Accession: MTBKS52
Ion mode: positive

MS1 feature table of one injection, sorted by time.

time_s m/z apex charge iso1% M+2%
769 182.966 2.7e1 - - -
769 263.228 1.2e1 - - -
769 113.968 2.6e1 - - -
769 113.019 2.5e1 - - -
770 563.166 1.6e1 - - -
770 567.160 1.4e1 - - -
771 812.401 1.8e1 - - -
771 840.418 1.3e1 - - -
771 367.248 1.4e1 - - -
772 158.003 1.7e1 - - -
773 565.170 3.3e1 - - -
774 101.014 1.3e1 - - -
775 491.239 4.5e1 - - -
775 510.266 4.3e1 - - -
775 473.232 3.5e1 - - -
775 839.420 2.7e1 - - -
775 113.963 2.5e1 - - -
776 340.336 3.2e1 - - -
776 110.020 2.5e1 - - -
776 100.015 1.4e1 - - -
776 157.996 1.4e1 - - -
776 128.957 1.3e1 - - -
777 112.967 1.3e1 - - -
778 158.966 3.5e1 - - -
778 563.161 1.5e1 - - -
778 711.393 1.8e1 - - -
779 531.229 7.3e1 - - -
779 747.386 1.3e1 - - -
779 100.017 1.6e1 - - -
779 245.875 1.4e1 - - -
780 335.243 2.3e1 - - -
780 562.149 1.3e1 - - -
781 184.982 4.4e1 - - -
781 158.960 2.8e1 - - -
781 112.521 2.7e1 - - -
781 532.236 2.1e1 - - -
782 110.020 2.5e1 - - -
782 165.982 1.4e1 - - -
783 142.990 1.5e1 - - -
784 115.969 2.8e1 - - -
